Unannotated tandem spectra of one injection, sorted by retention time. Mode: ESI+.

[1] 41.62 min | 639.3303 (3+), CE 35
    m/z (Th)  rel_int [%]
     844.759          100
     499.359           21
     563.531           18
     548.931           14
     796.296           10
     679.138            9
     605.429            9
     722.715            8
     803.336            5
     627.949            5
     902.367            5
     601.541            4
     549.553            4
     500.018            4
     749.525            3
     229.013            3
     606.083            3
     907.231            2

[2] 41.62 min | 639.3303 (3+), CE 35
    m/z (Th)  rel_int [%]
     844.755          100
     499.537           28
     563.611           22
     845.585           17
     605.584           13
     549.058           13
     796.269           11
     679.168           10
     722.691            6
     902.338            4
     229.107            3
     627.839            3
     803.254            3
     601.822            2
     901.552            2
     628.590            2
     557.711            2
     749.571            2

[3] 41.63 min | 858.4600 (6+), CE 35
    m/z (Th)  rel_int [%]
     898.968          100
    1123.306           25
     927.886           17
     921.533           17
     910.262           16
     964.462           11
     988.384           10
     655.358            8
     987.140            7
    1020.519            7
     956.071            7
     895.288            6
     822.848            5
    1016.198            5
     873.321            3
     813.076            3
     900.342            3
     946.881            3

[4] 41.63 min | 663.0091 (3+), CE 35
    m/z (Th)  rel_int [%]
     880.708          100
     880.054           94
     535.069           61
     587.359           45
     584.573           33
     641.132           27
     714.660           21
     831.817           19
     758.005           17
     758.709           12
     902.348            9
    1952.683            5
     919.387            5
    1963.912            5
     651.916            4
    1977.287            4
     581.278            4
     803.213            4

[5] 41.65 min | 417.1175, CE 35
    m/z (Th)  rel_int [%]
     255.055          100

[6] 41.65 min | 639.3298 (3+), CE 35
    m/z (Th)  rel_int [%]
     844.735          100
     499.482           26
     563.539           14
     548.985           12
     679.163           11
     605.458            9
     796.233            9
     722.705            9
     628.053            7
     902.452            4
     845.601            4
     601.582            3
     919.454            2
     803.185            2
     229.076            2
     689.787            2
     835.674            2
     672.224            2

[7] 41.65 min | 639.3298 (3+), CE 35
    m/z (Th)  rel_int [%]
     845.229          100
     844.539           99
     563.613           38
     499.536           38
     549.062           21
     605.593           21
     722.699           19
     679.264           17
     796.338           13
     628.136            8
     902.269            8
     601.627            5
     803.240            5
     500.495            4
     919.430            4
     903.392            4
     229.058            3
     907.334            3

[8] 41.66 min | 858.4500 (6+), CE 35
    m/z (Th)  rel_int [%]
     898.982          100
    1123.273           18
     928.006           16
     921.457           15
     910.131           11
     964.565           10
     955.854            7
     988.478            7
    1020.565            6
     895.573            6
     822.778            6
     655.381            6
    1975.488            6
    1963.545            5
     987.132            5
    1999.511            4
     873.467            3
    1123.973            3

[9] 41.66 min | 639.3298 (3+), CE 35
    m/z (Th)  rel_int [%]
     844.822          100
     563.704           21
     845.736           20
     499.370           19
     605.675           14
     549.078           13
     679.174            9
     499.990            7
     722.685            7
     796.091            5
     902.351            5
     627.915            3
     796.710            3
     803.275            3
     601.886            3
     229.107            2
     907.039            2
     690.195            2

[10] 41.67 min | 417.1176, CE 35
    m/z (Th)  rel_int [%]
     255.084          100

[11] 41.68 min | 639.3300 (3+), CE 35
    m/z (Th)  rel_int [%]
     844.817          100
     499.536           27
     563.634           20
     605.645           12
     845.631           12
     549.090           11
     679.120           10
     796.263            8
     722.741            8
     902.394            5
     628.068            4
     803.535            3
     601.567            3
     229.048            2
     919.626            2
     557.653            2
     903.392            2
     906.850            2

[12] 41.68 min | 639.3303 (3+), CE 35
    m/z (Th)  rel_int [%]
     844.732          100
     563.521           21
     499.362           21
     679.128           14
     548.930           10
     722.646            9
     796.244            8
     605.403            7
     499.965            5
     628.215            4
     902.466            4
     606.049            4
     601.480            3
     803.255            2
     229.011            2
     919.461            2
     845.664            2
     906.840            2

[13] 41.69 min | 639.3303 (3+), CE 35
    m/z (Th)  rel_int [%]
     844.809          100
     845.644           28
     499.558           28
     563.543           20
     549.128           13
     605.641           13
     796.220           11
     722.714           11
     564.194            7
     678.916            6
     902.355            5
     628.108            4
     679.628            4
     797.070            4
     803.279            3
     229.066            3
     907.035            3
     919.567            3

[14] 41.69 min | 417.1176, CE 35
    m/z (Th)  rel_int [%]
     256.171          100
     255.081           47

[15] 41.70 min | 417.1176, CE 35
    m/z (Th)  rel_int [%]
     255.069          100

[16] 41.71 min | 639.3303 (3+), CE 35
    m/z (Th)  rel_int [%]
     844.862          100
     499.547           26
     845.683           20
     563.599           16
     679.250           10
     549.096            9
     605.485            8
     722.701            8
     796.239            6
     902.311            6
     606.131            6
     628.021            5
     564.229            3
     229.023            3
     797.199            3
     919.313            2
     803.319            2
     601.552            2

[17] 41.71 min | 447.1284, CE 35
    m/z (Th)  rel_int [%]
     285.106          100

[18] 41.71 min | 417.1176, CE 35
    m/z (Th)  rel_int [%]
     255.126          100
     256.074           34

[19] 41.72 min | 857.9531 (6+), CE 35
    m/z (Th)  rel_int [%]
     898.960          100
     921.607           21
    1123.527           19
     910.168           14
     964.559           12
     987.320           10
     928.346            9
     956.199            9
     927.683            9
     988.329            8
     655.380            7
    1020.564            7
     822.840            7
    1974.389            6
    1122.841            5
     873.683            5
     895.108            3
     983.600            3

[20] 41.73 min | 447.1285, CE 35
    m/z (Th)  rel_int [%]
     285.099          100

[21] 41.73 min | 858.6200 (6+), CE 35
    m/z (Th)  rel_int [%]
     899.019          100
     921.621           25
     928.019           22
    1123.459           21
     910.267           17
     987.383           11
     964.552           10
     956.264           10
     822.840            8
    1020.467            8
     895.648            7
     655.420            7
    1950.432            7
     873.470            6
     988.654            5
     900.272            4
    1954.411            4
    1988.906            4

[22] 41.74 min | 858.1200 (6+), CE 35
    m/z (Th)  rel_int [%]
     898.871          100
    1123.240           30
     921.429           26
     927.894           20
     910.011           12
     964.347           11
     987.046            9
     988.273            9
     655.395            9
     956.090            8
    1949.519            7
     822.708            7
    1993.310            5
     917.937            4
     813.238            4
     895.447            4
     873.297            4
    1020.507            4

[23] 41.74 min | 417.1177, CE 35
    m/z (Th)  rel_int [%]
     255.125          100
     256.186           70

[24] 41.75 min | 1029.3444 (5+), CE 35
    m/z (Th)  rel_int [%]
    1123.226          100
    1151.425           23
    1205.232           21
    1963.424           10
    1163.879            6
     987.054            5
    1124.351            5
    1118.963            4
     655.410            4
    1980.651            3
    1497.223            3
    1233.757            3
     638.385            3
    1183.813            3
    1125.244            2
    1236.474            2
    1939.790            2
    1990.005            2

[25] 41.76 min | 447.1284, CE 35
    m/z (Th)  rel_int [%]
     285.122          100

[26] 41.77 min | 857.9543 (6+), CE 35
    m/z (Th)  rel_int [%]
     899.013          100
     921.642           20
     910.117           15
    1123.694           15
     928.156           12
     964.518           12
     987.233           12
     822.844           10
    1946.530            9
     988.658            8
     655.363            7
    1122.995            7
     895.492            5
     956.060            5
    1020.501            4
     983.984            4
     943.323            3
     947.009            3

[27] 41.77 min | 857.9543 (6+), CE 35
    m/z (Th)  rel_int [%]
     898.837          100
     921.435           21
     927.771           16
    1123.368           15
     910.113           15
     956.077           11
     964.505           10
     655.356            8
     822.853            7
     987.154            6
     988.365            6
     873.459            6
    1020.328            6
     895.241            5
    1016.159            5
     943.507            3
     836.486            3
    1151.407            3

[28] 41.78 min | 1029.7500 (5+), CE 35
    m/z (Th)  rel_int [%]
    1123.227          100
    1151.432           16
    1205.236           13
     987.106            7
    1118.871            6
    1124.311            4
    1233.576            4
     655.396            4
    1947.942            4
    1497.100            3
    1988.527            3
    1164.140            3
    1183.448            2
     988.603            2
    1964.401            2
    1236.686            2
    1994.006            2
    1360.070            2

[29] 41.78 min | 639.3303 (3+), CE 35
    m/z (Th)  rel_int [%]
     844.904          100
     845.699           47
     499.569           31
     563.742           22
     549.160           16
     605.669           14
     679.324           13
     796.477           12
     722.874           10
     628.501            6
     606.441            5
     500.418            4
     601.764            4
     902.372            4
     564.645            3
    1855.935            3
     803.235            3
     229.029            3

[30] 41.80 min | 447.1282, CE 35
    m/z (Th)  rel_int [%]
     285.135          100
     286.125           23

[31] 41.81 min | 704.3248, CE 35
    m/z (Th)  rel_int [%]
     362.164          100
     475.147           97
     590.371           66
     262.968           29
     442.275           23
     235.239           15
     343.250           11
     686.184           11
     589.749           10
     317.028            7
     477.218            5
     334.020            5
     344.149            5
     447.327            4
     652.480            4
     562.427            4
     648.170            3
     630.236            3

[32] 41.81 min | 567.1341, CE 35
    m/z (Th)  rel_int [%]
     548.890          100
     499.366           65
     549.509           43
     552.561           22
     557.557           16
     531.367           15
     490.057           10
     354.902           10
     401.064            9
     473.179            9
     255.160            9
     177.147            8
     390.300            8
     491.339            7
     404.238            7
     344.106            7
     413.121            7
     521.119            6

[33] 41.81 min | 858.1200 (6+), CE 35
    m/z (Th)  rel_int [%]
     898.867          100
     921.412           23
     927.874           18
    1123.259           14
     910.014           11
     655.431            9
     987.042            9
     964.373            8
    1020.311            8
     988.386            8
     956.221            7
     873.228            6
     822.708            5
    1947.153            4
    1966.105            4
     943.693            4
    1933.090            4
     910.634            4

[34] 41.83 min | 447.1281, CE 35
    m/z (Th)  rel_int [%]
     285.086          100
     286.097           22

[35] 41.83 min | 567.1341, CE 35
    m/z (Th)  rel_int [%]
     549.107          100
     499.538           92
     548.345           17
     491.184           15
     473.227           14
     257.117            9
     530.605            9
     345.130            8
     383.124            7
     551.934            6
     480.801            6
     404.358            6
     531.265            6
     176.953            6
     529.298            5
     508.027            4
     521.271            4
     445.326            4

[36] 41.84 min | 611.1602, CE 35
    m/z (Th)  rel_int [%]
     287.168          100
     449.203           75
     593.191           17
     431.349           11
     592.325           11
     601.595            9
     540.361            8
     563.772            7
     413.302            6
     579.212            6
     571.434            6
     583.853            6
     329.314            6
     499.191            5
     551.353            5
     566.358            5
     525.404            5
     506.739            4

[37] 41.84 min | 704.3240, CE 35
    m/z (Th)  rel_int [%]
     362.166          100
     475.247           83
     590.307           64
     263.063           32
     442.263           14
     686.331           11
     343.187           10
     235.167            8
     572.154            6
     317.158            6
     447.051            6
     562.116            5
     589.695            4
     333.665            3
     477.049            3
     671.217            2
     430.144            2
     638.992            2

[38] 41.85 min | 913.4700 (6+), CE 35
    m/z (Th)  rel_int [%]
    1123.314          100
     898.941           59
    1981.459           26
     988.480           13
    1020.628            9
     895.257            7
     985.544            7
     873.521            7
     955.997            7
     964.396            7
     872.695            6
    1985.459            6
    1119.110            5
    1016.181            4
    1045.671            4
     657.412            4
    1124.662            4
    1151.625            3

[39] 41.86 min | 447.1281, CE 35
    m/z (Th)  rel_int [%]
     285.144          100
     286.134           85

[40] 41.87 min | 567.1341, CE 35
    m/z (Th)  rel_int [%]
     548.896          100
     499.405           64
     531.021           24
     177.225           19
     369.089           13
     555.802           13
     524.495           12
     257.279           11
     507.330           11
     495.260            9
     500.153            9
     437.343            9
     474.332            7
     445.303            7
     355.136            7
     473.381            7
     549.517            7
     535.774            6

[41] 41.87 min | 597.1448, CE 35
    m/z (Th)  rel_int [%]
     272.109          100
     434.219           90
     271.049           86
     433.272           52
     549.995           45
     579.145           44
     207.058           43
     576.309           37
     206.232           34
     453.175           34
     435.213           33
     524.570           28
     584.757           26
     370.334           22
     574.237           21
     418.414           21
     528.009           20
     303.366           20

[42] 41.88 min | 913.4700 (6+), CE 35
    m/z (Th)  rel_int [%]
    1123.395          100
     898.891           43
    1981.383           28
     873.374           11
    1933.415           10
    1020.478           10
    1986.309           10
     964.412            9
    1991.969            7
     988.416            7
     985.622            7
    1151.764            6
    1119.039            6
    1016.408            5
    1913.129            5
     872.350            5
     895.400            4
    1124.381            4

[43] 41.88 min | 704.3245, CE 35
    m/z (Th)  rel_int [%]
     362.116          100
     475.146           86
     590.293           66
     262.962           33
     442.184           16
     235.098           11
     317.134            9
     343.187            9
     686.321            6
     572.143            5
     447.157            4
     477.232            3
     328.188            3
     638.799            3
     652.523            3
     334.245            2
     639.484            2
     430.133            2

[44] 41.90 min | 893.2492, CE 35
    m/z (Th)  rel_int [%]
     800.559          100
     859.446           98
     856.871           94
     853.962           51
     730.033           38
     831.522           38
     870.996           37
     826.485           35
     776.684           35
     874.222           34
     775.351           32
     827.512           32
     709.595           30
     819.168           29
     841.408           26
     712.763           24
     802.673           23
     874.940           23

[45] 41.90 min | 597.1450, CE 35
    m/z (Th)  rel_int [%]
     434.202          100
     272.113           50
     433.085           39
     343.297           36
     207.129           33
     577.753           31
     313.216           27
     552.146           24
     372.997           24
     578.601           21
     515.790           20
     448.170           13
     320.087           12
     401.402           12
     588.766           11
     547.452           11
     500.926           11
     576.468           10

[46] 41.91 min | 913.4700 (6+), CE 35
    m/z (Th)  rel_int [%]
    1123.360          100
     898.980           57
    1020.504           15
     964.437           12
     956.246           11
    1118.936           11
     873.532            9
    1990.592            8
     988.586            8
     895.197            7
     872.526            6
     985.540            6
    1993.943            5
    1937.367            5
    1163.847            3
    1151.633            3
     657.365            3
    1935.794            3

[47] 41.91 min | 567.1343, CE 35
    m/z (Th)  rel_int [%]
     549.147          100
     499.239           73
     500.334           62
     550.082           45
     529.204           27
     257.140           19
     508.047           19
     532.488           19
     561.445           19
     490.944           18
     515.081           12
     474.254           10
     552.385            9
     344.289            9
     380.461            9
     486.970            8
     519.153            7
     507.186            7

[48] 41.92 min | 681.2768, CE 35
    m/z (Th)  rel_int [%]
     663.399          100
     645.253           86
     337.156           36
     319.215           27
     631.206           20
     301.215           16
     662.637           15
     649.306            8
     259.200            5
     344.954            3
     313.226            3
     635.062            2
     347.256            2
     561.188            2
     534.929            1
     273.249            1
     641.939            1
     255.047            1

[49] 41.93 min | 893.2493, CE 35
    m/z (Th)  rel_int [%]
     877.427          100
     874.611           78
     837.126           69
     851.577           56
     882.355           55
     828.473           52
     834.176           50
     849.447           47
     814.516           44
     770.568           44
     812.885           34
     778.080           30
     862.154           29
     879.163           25
     498.947           25
     831.721           24
     687.185           23
     858.489           22

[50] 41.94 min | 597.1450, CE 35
    m/z (Th)  rel_int [%]
     207.055          100
     434.153           93
     433.107           88
     579.231           78
     398.651           64
     206.211           61
     584.975           54
     458.738           41
     580.115           41
     337.168           38
     574.808           36
     580.727           35
     462.995           34
     271.236           34
     272.015           31
     486.787           31
     508.188           29
     578.237           28

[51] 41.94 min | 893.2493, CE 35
    m/z (Th)  rel_int [%]
     880.187          100
     854.519           67
     777.658           50
     819.815           40
     862.755           39
     840.652           39
     653.945           38
     778.344           37
     832.114           37
     816.319           35
     812.309           32
     793.536           30
     588.259           30
     780.826           26
     882.275           24
     871.724           22
     844.188           22
     876.163           21

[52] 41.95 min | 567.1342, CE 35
    m/z (Th)  rel_int [%]
     499.547          100
     548.949           95
     550.324           55
     485.682           23
     534.394           21
     558.698           19
     178.075           13
     344.287           12
     445.285           11
     529.590           10
     551.326            9
     523.543            8
     472.477            8
     561.708            7
     490.961            7
     544.723            6
     502.878            6
     473.408            6

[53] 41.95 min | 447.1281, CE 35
    m/z (Th)  rel_int [%]
     287.115          100
     286.162           88
     285.181           66

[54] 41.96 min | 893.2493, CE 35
    m/z (Th)  rel_int [%]
     864.336          100
     846.681           66
     485.405           64
     881.514           63
     779.485           52
     868.096           42
     871.012           38
     868.901           32
     828.649           31
     831.991           27
     802.434           26
     879.940           26
     874.513           26
     739.168           24
     814.437           23
     748.348           21
     877.011           20
     797.434           19

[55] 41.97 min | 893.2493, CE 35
    m/z (Th)  rel_int [%]
     818.332          100
     870.350           73
     836.793           61
     809.672           61
     588.308           55
     805.203           52
     791.502           44
     871.175           44
     401.217           40
     814.168           36
     686.254           33
     619.703           31
     270.055           30
     342.176           30
     529.237           25
     636.221           25
     862.425           25
     849.977           24

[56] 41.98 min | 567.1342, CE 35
    m/z (Th)  rel_int [%]
     499.362          100
     549.275           67
     550.251           48
     499.978           27
     553.939           14
     559.044           12
     491.120            9
     486.235            9
     473.233            9
     528.920            8
     554.555            7
     513.977            7
     531.341            7
     195.042            6
     532.513            6
     522.788            5
     374.929            5
     529.840            5

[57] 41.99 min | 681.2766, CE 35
    m/z (Th)  rel_int [%]
     663.299          100
     645.240           67
     337.115           29
     319.141           25
     631.047           17
     301.199           16
     649.318            8
     345.071            4
     259.088            4
     634.989            2
     313.240            2
     576.097            2
     639.975            2
     627.193            2
     255.226            1
     461.386            1
     621.250            1
     554.210            1

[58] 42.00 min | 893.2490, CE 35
    m/z (Th)  rel_int [%]
     862.578          100
     840.388           61
     867.526           56
     875.491           54
     850.111           47
     763.940           43
     864.061           41
     791.044           38
     637.484           31
     856.206           29
     761.849           29
     860.577           27
     754.277           26
     699.584           22
     736.098           20
     739.445           18
     342.085           18
     755.633           17

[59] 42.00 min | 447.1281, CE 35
    m/z (Th)  rel_int [%]
     287.130          100
     286.148           89
     285.099           59

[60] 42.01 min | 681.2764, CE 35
    m/z (Th)  rel_int [%]
     663.309          100
     645.174           79
     319.118           29
     337.111           25
     631.252           14
     301.089           13
     649.309           12
     259.263            5
     345.100            3
     653.036            2
     637.367            1
     669.617            1
     347.269            1
     255.090            1
     564.871            1
     634.992            1
     271.068            1

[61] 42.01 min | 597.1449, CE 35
    m/z (Th)  rel_int [%]
     586.939          100
     580.120           69
     573.363           69
     554.296           47
     516.965           47
     359.420           40
     561.226           38
     433.157           37
     561.939           35
     590.478           34
     523.358           30
     468.653           27
     207.087           27
     500.057           26
     579.365           25
     531.758           25
     580.873           25
     518.350           24

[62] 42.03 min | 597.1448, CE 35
    m/z (Th)  rel_int [%]
     435.975          100
     540.981           64
     583.876           59
     586.456           55
     491.583           52
     345.193           50
     180.969           47
     359.213           40
     535.339           40
     579.712           36
     363.240           34
     589.493           31
     369.023           31
     466.197           30
     394.139           29
     335.971           28
     391.998           28
     515.343           28

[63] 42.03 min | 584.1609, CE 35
    m/z (Th)  rel_int [%]
     566.491          100
     452.239           32
     562.016           17
     184.040           16
     548.424           13
     552.914           11
     520.588           11
     576.732           11
     572.842            9
     557.944            7
     387.212            7
     412.161            7
     530.474            6
     567.624            6
     574.147            5
     547.230            5
     394.334            5
     392.375            5

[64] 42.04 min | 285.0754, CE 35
    m/z (Th)  rel_int [%]
     270.087          100
     229.142           18
     257.123           15
     271.124           15
     225.080           15
     167.042            7
     144.993            6
     241.144            4
     267.178            4
     242.121            3
     254.097            3
     230.272            2
     226.121            2
     197.037            2
     242.973            2
     258.119            2

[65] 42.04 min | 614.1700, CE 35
    m/z (Th)  rel_int [%]
     596.152          100
     571.364           65
     570.685           57
     578.635           50
     575.350           44
     602.279           41
     561.791           40
     541.468           39
     526.034           32
     538.492           31
     477.111           31
     577.407           30
     603.719           30
     584.986           29
     554.191           29
     422.025           20
     504.058           19
     600.606           18

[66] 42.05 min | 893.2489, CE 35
    m/z (Th)  rel_int [%]
     850.335          100
     873.276           40
     840.283           22
     841.290           18
     868.111           18
     808.573           17
     851.178           16
     876.607           15
     812.310           14
     883.191           13
     865.200           12
     763.989           11
     813.759           11
     877.739            9
     858.395            9
     824.177            8
     832.031            8
     864.445            8

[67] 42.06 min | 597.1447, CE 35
    m/z (Th)  rel_int [%]
     573.243          100
     579.118           99
     588.260           85
     580.263           77
     206.985           70
     554.206           52
     522.407           51
     528.775           47
     581.364           44
     446.398           42
     516.496           42
     336.208           40
     354.978           39
     536.089           36
     575.787           35
     565.164           35
     331.364           35
     561.367           33

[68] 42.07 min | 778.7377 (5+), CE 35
    m/z (Th)  rel_int [%]
     905.502          100
    1891.221           85
     955.994           70
     948.885           67
     931.277           56
     766.509           52
     944.631           41
     760.926           39
     898.365           38
     932.661           37
     949.497           32
     927.297           31
    1882.602           31
     937.345           28
     906.539           24
     936.596           23
     738.663           20
     765.332           19

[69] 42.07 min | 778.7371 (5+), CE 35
    m/z (Th)  rel_int [%]
     905.510          100
     949.031           78
     764.249           56
     955.808           48
     898.310           40
     927.189           38
     930.987           32
    1951.104           31
     937.356           27
     944.932           27
     766.409           26
     759.283           24
     944.305           21
     762.783           16
     741.780           16
     889.655           15
     940.944           15
     898.984           15

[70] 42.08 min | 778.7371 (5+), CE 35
    m/z (Th)  rel_int [%]
     948.970          100
     905.312           66
     955.964           48
     936.974           37
     944.406           34
     931.040           33
     766.397           31
     764.193           30
     898.245           27
     951.512           24
     945.123           22
     759.481           19
    1927.710           18
     760.751           17
     906.643           17
     926.834           17
     905.954           17
    1949.428           15

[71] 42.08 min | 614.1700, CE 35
    m/z (Th)  rel_int [%]
     596.069          100
     561.086           85
     574.821           55
     600.623           53
     505.416           48
     536.878           48
     503.273           42
     388.746           41
     577.204           40
     582.351           36
     501.429           33
     595.286           22
     598.535           21
     602.894           21
     445.792           21
     351.005           20
     570.913           20
     492.405           19

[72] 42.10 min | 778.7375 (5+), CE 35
    m/z (Th)  rel_int [%]
     948.980          100
     905.517           97
     766.496           56
     898.579           41
     944.800           35
     926.642           34
     956.361           33
     741.900           29
     931.166           28
     944.198           27
     936.985           26
     762.661           25
     955.698           24
     759.186           23
     755.390           22
     764.980           19
     764.048           18
     932.865           18

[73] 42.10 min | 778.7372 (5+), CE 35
    m/z (Th)  rel_int [%]
     905.823          100
     936.873           94
     956.107           91
     948.630           84
     949.412           77
    1984.872           68
     905.081           66
     931.110           66
     761.459           56
     766.559           54
     927.219           53
    1992.800           49
     759.608           43
     898.444           42
     901.748           41
     941.953           41
     763.025           38
     755.154           36

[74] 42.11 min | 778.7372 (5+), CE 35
    m/z (Th)  rel_int [%]
     948.911          100
     905.536           81
    1994.224           56
     766.471           41
     931.212           35
     955.503           34
     951.340           32
     926.944           30
     956.238           29
     944.364           26
     936.648           22
     898.212           21
     900.884           20
    1946.871           20
     762.955           17
     764.198           17
     945.234           17
     932.653           17

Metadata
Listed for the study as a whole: food metagenome, blank sample
Mass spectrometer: LTQ-FT (Thermo Fisher Scientific)
Run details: food: Tofu; organism: food metagenome
Title: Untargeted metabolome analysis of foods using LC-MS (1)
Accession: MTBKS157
